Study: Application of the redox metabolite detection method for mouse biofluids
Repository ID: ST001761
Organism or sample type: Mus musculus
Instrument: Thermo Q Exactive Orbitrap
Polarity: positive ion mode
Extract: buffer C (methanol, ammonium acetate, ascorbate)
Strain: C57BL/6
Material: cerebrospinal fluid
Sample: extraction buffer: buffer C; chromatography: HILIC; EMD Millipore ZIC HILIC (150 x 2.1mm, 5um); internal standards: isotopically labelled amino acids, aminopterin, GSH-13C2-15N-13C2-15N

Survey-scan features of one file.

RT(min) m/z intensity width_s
8.31 339.987 2.5e4 14
8.31 193.159 2.0e4 9
8.34 270.021 1.1e5 18
8.34 192.043 3.8e4 17
8.36 272.074 8.5e4 33
8.36 259.092 7.9e4 29
8.36 344.058 7.5e4 26
8.36 662.063 5.7e4 21
8.36 427.044 3.3e4 18
8.36 421.039 2.9e4 12
8.36 302.010 2.9e4 14
8.36 309.226 2.2e4 21
8.36 168.138 2.0e4 11
8.39 271.092 8.0e4 23
8.39 374.119 3.4e4 12
8.39 220.182 3.2e4 15
8.39 640.068 2.5e4 14
8.39 405.299 2.0e4 11
8.41 251.988 9.4e4 23
8.41 248.040 8.1e4 18
8.41 265.066 7.8e4 20
8.41 262.128 4.8e4 14
8.41 230.113 4.6e4 30
8.41 580.322 2.9e4 15
8.41 150.128 2.5e4 21
8.41 160.060 2.2e4 20
8.41 240.096 1.8e4 9
8.44 237.017 7.7e4 24
8.44 164.067 6.1e4 41
8.44 285.995 5.4e4 15
8.44 252.009 4.9e4 23
8.44 172.097 3.6e4 92
8.44 293.972 2.3e4 20
8.44 465.033 2.1e4 6
8.44 180.159 2.1e4 15
8.44 271.024 2.0e4 12
8.46 233.063 3.2e4 23
8.49 139.018 8.3e4 44
8.49 314.084 5.9e4 14
8.49 246.108 5.1e4 15
8.51 241.129 7.3e4 17
8.51 265.102 5.3e4 49
8.51 408.113 4.8e4 30
8.51 220.019 4.3e4 17
8.51 174.087 3.8e4 14
8.51 417.039 2.7e4 14
8.51 277.179 1.9e4 8
8.54 248.112 6.9e4 17
8.54 214.984 2.9e4 32
8.54 247.226 2.8e4 14
8.54 123.080 2.5e4 17
8.54 142.086 2.2e4 21
8.54 294.101 2.2e4 15
8.56 241.022 1.0e5 17
8.56 197.153 2.7e4 23
8.56 235.080 2.3e4 26
8.56 488.150 2.1e4 18
8.59 247.030 1.0e5 17
8.59 476.394 5.3e4 47
8.59 79.021 2.6e4 23
8.59 244.042 2.5e4 8
8.59 457.157 2.5e4 12
8.59 405.298 2.3e4 17
8.59 448.349 1.9e4 11
8.61 167.045 9.2e4 18
8.61 191.102 8.4e4 15
8.61 230.006 5.6e4 54
8.61 186.185 3.2e4 51
8.61 251.070 3.0e4 30
8.61 432.238 2.5e4 18
8.61 557.245 2.4e4 17
8.64 354.076 6.7e4 15
8.64 385.003 5.6e4 23
8.64 261.120 4.7e4 32
8.64 128.953 4.1e4 20
8.64 298.346 4.0e4 27
8.64 358.979 3.5e4 27
8.64 167.154 3.4e4 47
8.64 115.123 2.9e4 11
8.64 400.253 2.8e4 18
8.64 533.386 2.4e4 24
8.66 121.069 8.9e4 21
8.66 255.008 6.7e4 27
8.66 165.051 5.1e4 26
8.66 231.058 4.4e4 21
8.66 348.069 4.0e4 9
8.66 212.064 3.2e4 26
8.66 264.077 2.4e4 15
8.66 172.141 2.2e4 29
8.69 652.249 6.7e4 15
8.69 319.063 5.9e4 30
8.69 495.074 4.5e4 12
8.69 322.999 4.0e4 20
8.69 162.998 3.5e4 110
8.69 111.117 3.4e4 63
8.69 153.127 3.4e4 32
8.69 90.091 3.3e4 50
8.69 180.110 2.9e4 14
8.69 180.978 2.8e4 11
8.69 157.122 2.6e4 54
8.71 306.029 9.1e4 26
8.71 120.044 8.5e4 12
8.71 521.381 6.0e4 35
8.71 407.075 5.4e4 11
8.71 441.411 5.1e4 14
8.71 164.029 3.4e4 8
8.74 211.018 1.1e5 15
8.74 411.001 5.5e4 17
8.74 215.035 5.2e4 45
8.74 176.080 4.7e4 15
8.74 141.051 4.2e4 45
8.74 181.028 3.2e4 23
8.74 217.107 3.2e4 39
8.74 168.123 3.1e4 21
8.74 392.104 2.8e4 11
8.76 97.991 1.1e5 47
8.76 405.113 1.0e5 45
8.76 107.065 7.2e4 19
8.76 452.090 6.7e4 12
8.76 110.289 5.9e4 15
8.76 351.158 5.7e4 12
8.76 156.987 5.2e4 26
8.76 178.058 4.8e4 15
8.76 189.037 4.7e4 14
8.76 229.043 4.5e4 27
8.76 113.034 4.3e4 23
8.76 236.124 4.1e4 29
8.76 140.002 3.8e4 18
8.76 74.099 3.6e4 23
8.76 203.143 2.8e4 21
8.76 181.122 2.7e4 27
8.79 165.082 7.2e4 13
8.79 248.016 5.2e4 39
8.79 440.918 5.0e4 14
8.79 180.113 4.3e4 30
8.79 217.081 4.2e4 14
8.79 472.339 3.8e4 23
8.79 435.299 3.7e4 11
8.79 244.190 3.7e4 127
8.79 176.091 3.6e4 14
8.79 155.081 3.5e4 14
8.79 143.039 3.3e4 38
8.79 154.134 3.1e4 86
8.79 124.072 2.9e4 8
8.79 138.091 2.5e4 29
8.81 106.086 1.1e5 19
8.81 386.145 5.5e4 18
8.81 111.055 4.4e4 27
8.81 403.014 4.1e4 12
8.81 362.211 3.7e4 68
8.81 229.022 3.1e4 24
8.81 361.087 2.7e4 12
8.84 157.074 8.4e4 16
8.84 395.049 7.7e4 12
8.84 167.092 5.7e4 13
8.84 117.076 5.3e4 13
8.84 493.349 5.2e4 33
8.84 125.096 4.4e4 33
8.84 220.177 3.1e4 27
8.84 237.169 2.6e4 54
8.86 379.071 9.5e4 9
8.86 419.016 7.1e4 6
8.86 78.067 7.0e4 20
8.86 397.022 6.6e4 6
8.86 236.977 5.5e4 6
8.86 555.103 4.9e4 7
8.86 177.054 4.1e4 50
8.86 169.122 3.7e4 232
8.86 82.014 3.0e4 27
8.86 178.071 2.5e4 23
8.89 202.068 1.1e5 7
8.89 571.081 9.3e4 10
8.89 244.092 5.8e4 15
8.89 235.969 5.2e4 9
8.89 380.972 4.5e4 6
8.91 227.066 1.1e5 15
8.91 403.044 1.1e5 16
8.91 255.144 1.0e5 15
8.91 223.092 8.8e4 19
8.91 465.047 6.9e4 9
8.91 301.998 5.9e4 9
8.91 137.071 3.4e4 10
8.91 434.079 3.4e4 10
8.94 155.045 1.1e5 16
8.94 265.085 1.0e5 10
8.94 281.029 9.1e4 16
8.94 381.115 8.1e4 31
8.94 581.052 7.6e4 10
8.94 316.063 7.0e4 56
8.94 207.097 6.0e4 18
8.94 399.033 5.6e4 30
8.94 405.020 5.0e4 9
8.94 404.012 4.8e4 10
8.94 333.085 4.1e4 13
8.94 118.050 3.9e4 7
8.94 231.030 3.5e4 7
8.94 335.094 3.3e4 13
8.94 220.081 3.1e4 18
8.96 396.026 1.0e5 18
8.96 429.100 6.9e4 18
